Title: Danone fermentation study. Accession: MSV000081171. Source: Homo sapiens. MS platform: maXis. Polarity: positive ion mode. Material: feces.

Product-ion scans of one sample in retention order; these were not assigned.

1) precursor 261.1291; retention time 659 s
92.982, 4
119.050, 2
133.988, 2
196.965, 2
198.074, 3
261.129, 100

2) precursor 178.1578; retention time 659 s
120.992, 5
135.102, 4
137.059, 3
148.113, 6
149.121, 11
150.125, 5
178.159, 100

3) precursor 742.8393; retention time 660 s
81.030, 37
87.043, 96
229.144, 27
401.229, 28
725.844, 25
739.497, 37
739.594, 42
740.608, 23
741.192, 33
742.844, 100

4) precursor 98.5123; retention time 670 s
77.998, 3
82.995, 3
84.016, 5
87.004, 100
89.958, 4
90.948, 13
96.009, 95
96.992, 2
97.008, 18

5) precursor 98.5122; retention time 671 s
78.001, 10
85.999, 3
87.004, 93
88.003, 8
90.945, 4
94.013, 5
95.008, 3
95.949, 4
96.010, 100
97.009, 24

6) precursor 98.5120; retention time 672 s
79.000, 6
86.005, 11
87.004, 75
88.002, 11
90.947, 12
96.009, 100
97.012, 28

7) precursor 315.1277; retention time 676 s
105.034, 10
118.919, 3
149.060, 100
150.066, 17
268.903, 2
269.850, 3
270.934, 3
275.878, 3
290.877, 3
293.895, 2

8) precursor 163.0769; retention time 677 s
105.033, 93
117.955, 8
117.986, 7
120.965, 7
131.975, 7
151.055, 10
152.049, 8
155.042, 10
160.056, 9
163.076, 100

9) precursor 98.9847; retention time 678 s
77.999, 3
80.973, 1
86.976, 2
87.004, 32
88.997, 2
90.947, 7
96.009, 41
97.009, 6
97.085, 2
98.984, 100

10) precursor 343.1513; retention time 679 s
105.033, 16
163.075, 100
164.080, 17
238.033, 4
256.934, 4
272.882, 4
281.897, 5
318.901, 9
327.861, 5
338.855, 5

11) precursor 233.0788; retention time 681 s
105.034, 11
158.036, 8
170.915, 13
174.923, 10
188.928, 26
208.933, 13
211.942, 100
222.965, 9
228.914, 12
233.080, 61

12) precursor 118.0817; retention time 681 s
89.058, 6
94.942, 8
99.945, 11
118.085, 100

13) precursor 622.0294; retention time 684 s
432.270, 10
433.986, 9
464.745, 13
513.213, 9
540.018, 10
542.107, 10
547.056, 12
565.192, 9
566.347, 9
622.029, 100

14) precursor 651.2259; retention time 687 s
337.107, 100
338.106, 19
402.224, 7
477.219, 9
477.759, 7
503.448, 8
504.252, 8
524.217, 10
554.945, 9
591.278, 14

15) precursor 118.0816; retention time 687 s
74.978, 11
76.930, 9
97.993, 9
106.992, 9
107.950, 7
118.085, 100

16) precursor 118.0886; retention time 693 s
76.932, 13
80.976, 6
87.008, 9
89.962, 8
104.019, 8
107.021, 11
108.015, 7
118.087, 100

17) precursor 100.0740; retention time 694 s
82.066, 19
96.996, 22
100.074, 100

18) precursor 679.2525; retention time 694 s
105.034, 18
337.103, 60
338.100, 11
363.761, 11
365.136, 100
366.140, 15
438.787, 10
506.693, 10
621.166, 10
640.713, 10

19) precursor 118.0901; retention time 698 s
76.933, 100
113.963, 83
115.962, 60

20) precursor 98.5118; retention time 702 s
82.996, 10
87.004, 100
90.947, 19
94.006, 7
96.009, 34
96.033, 9

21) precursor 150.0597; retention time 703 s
89.058, 17
97.993, 11
99.002, 28
105.002, 16
105.033, 100
106.039, 31
112.956, 12
126.975, 14
131.995, 34
140.952, 55

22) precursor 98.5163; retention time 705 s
77.999, 8
80.057, 7
82.037, 7
87.003, 43
90.950, 6
94.077, 9
96.009, 100
97.012, 12

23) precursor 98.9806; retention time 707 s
78.007, 3
86.882, 4
87.005, 14
90.945, 3
96.007, 16
98.984, 100

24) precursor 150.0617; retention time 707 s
105.035, 100
106.038, 28
123.020, 13
128.018, 30
132.002, 28
144.980, 13
150.063, 97

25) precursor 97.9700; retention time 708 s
77.998, 22
87.004, 100
90.947, 19
96.008, 45

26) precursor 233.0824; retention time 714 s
105.031, 57
111.080, 29
188.927, 67
192.968, 41
197.012, 56
199.924, 32
209.070, 34
209.950, 31
211.939, 100
215.023, 83

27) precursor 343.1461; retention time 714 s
105.032, 33
132.974, 6
163.075, 100
164.082, 12
182.920, 5
244.925, 6
272.091, 5
297.855, 4
301.873, 4
331.022, 5

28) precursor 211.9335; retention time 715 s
84.959, 8
105.033, 30
106.037, 12
143.997, 7
149.060, 100
150.063, 7
151.050, 5
164.925, 5
185.032, 7
188.925, 7

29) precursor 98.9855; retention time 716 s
77.998, 4
79.055, 3
87.005, 4
90.944, 6
96.009, 27
97.007, 3
98.983, 100

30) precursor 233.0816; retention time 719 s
105.033, 28
113.957, 41
163.078, 60
188.927, 100
191.937, 27
192.975, 28
209.067, 46
211.938, 65
215.024, 48
216.897, 28

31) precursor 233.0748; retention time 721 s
165.018, 49
188.926, 71
209.055, 100
209.970, 65
211.938, 78
213.000, 53
215.021, 49
218.087, 69
222.962, 65
226.921, 98

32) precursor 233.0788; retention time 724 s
105.030, 16
106.036, 10
155.975, 5
192.920, 7
209.066, 5
210.928, 14
211.943, 20
214.073, 5
215.985, 6
233.076, 100

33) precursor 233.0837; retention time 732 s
105.033, 51
119.959, 34
178.018, 31
179.010, 30
188.927, 100
209.063, 49
209.947, 51
211.949, 40
212.070, 31
215.028, 35

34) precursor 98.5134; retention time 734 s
87.004, 91
87.054, 18
90.946, 10
96.010, 100
97.008, 15

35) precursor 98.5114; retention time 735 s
87.002, 100
96.010, 84

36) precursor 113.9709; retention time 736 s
90.946, 100
100.942, 29
108.958, 54

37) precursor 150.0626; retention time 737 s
94.952, 11
97.003, 9
105.034, 100
106.034, 12
109.995, 9
122.019, 14
126.969, 12
131.088, 9
133.059, 9
150.063, 46

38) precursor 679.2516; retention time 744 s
145.026, 8
163.076, 7
193.047, 6
337.104, 62
338.105, 14
365.136, 100
366.138, 25
367.144, 11
614.891, 11
669.831, 7

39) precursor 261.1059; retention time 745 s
125.095, 68
141.094, 57
164.983, 86
174.969, 68
196.917, 68
203.928, 59
217.954, 59
221.939, 57
224.945, 54
237.949, 100

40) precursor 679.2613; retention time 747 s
337.064, 12
337.104, 87
338.112, 14
365.094, 10
365.132, 100
366.138, 48
367.137, 9
559.547, 9
583.974, 10
634.761, 10

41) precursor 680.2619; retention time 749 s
255.074, 9
337.097, 65
338.100, 13
363.965, 7
365.135, 100
366.146, 22
548.659, 8
556.675, 8
620.043, 8
661.706, 8

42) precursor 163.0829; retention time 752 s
105.036, 100
109.951, 10
117.978, 9
136.960, 9
139.981, 14

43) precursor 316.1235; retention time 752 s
102.095, 1
105.033, 14
149.060, 100
150.065, 12
281.905, 1

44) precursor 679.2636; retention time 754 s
323.751, 6
336.302, 6
337.105, 44
365.138, 100
366.136, 16
436.887, 6
471.030, 6
566.966, 7
585.420, 6
623.796, 7

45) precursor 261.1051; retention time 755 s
137.968, 56
155.002, 61
165.096, 100
172.951, 49
178.907, 54
219.895, 51
250.940, 76

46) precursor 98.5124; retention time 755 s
87.005, 59
87.995, 13
88.021, 19
95.014, 9
96.009, 100
97.009, 15

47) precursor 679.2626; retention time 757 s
106.037, 4
215.028, 5
313.046, 4
337.104, 31
338.112, 5
365.135, 100
366.139, 24
471.191, 5
495.042, 4
532.022, 5

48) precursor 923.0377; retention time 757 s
247.935, 36
321.929, 20
433.943, 16
453.944, 16
545.962, 17
565.960, 31
657.967, 20
677.977, 74
678.980, 17
789.992, 100

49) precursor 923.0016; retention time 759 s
319.931, 7
321.931, 14
433.938, 7
453.949, 9
545.951, 9
565.961, 15
677.978, 36
789.987, 52
790.993, 7
923.008, 100

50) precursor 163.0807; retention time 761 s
98.987, 17
105.032, 100
117.019, 18
127.043, 18
135.993, 12
137.021, 11

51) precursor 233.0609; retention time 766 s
105.033, 100
123.118, 45
164.981, 43
172.192, 49
196.980, 43
209.073, 49
210.953, 31
215.027, 62
227.948, 38
229.908, 34

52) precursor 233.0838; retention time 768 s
105.034, 100
106.035, 22
134.976, 30
170.914, 22
187.970, 34
188.925, 25
190.861, 25
207.055, 49
209.067, 68
218.937, 31

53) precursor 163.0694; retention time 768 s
96.087, 23
105.035, 100
106.039, 25
116.055, 11
118.964, 11
130.046, 15
135.004, 16
140.061, 19

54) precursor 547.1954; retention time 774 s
105.036, 10
115.962, 10
233.073, 9
337.025, 11
337.106, 100
338.106, 25
402.985, 9
445.066, 8
468.795, 9
527.004, 12

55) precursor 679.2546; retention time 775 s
337.064, 4
337.106, 47
338.103, 8
365.134, 100
366.142, 17
367.147, 4
403.068, 5
511.824, 4
513.766, 4
605.307, 5

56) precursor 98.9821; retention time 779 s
87.003, 9
90.947, 6
96.009, 9
97.006, 10
98.985, 100

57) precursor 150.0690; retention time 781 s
88.948, 8
99.005, 9
105.033, 100
106.038, 15
127.003, 7
130.970, 14
140.024, 7
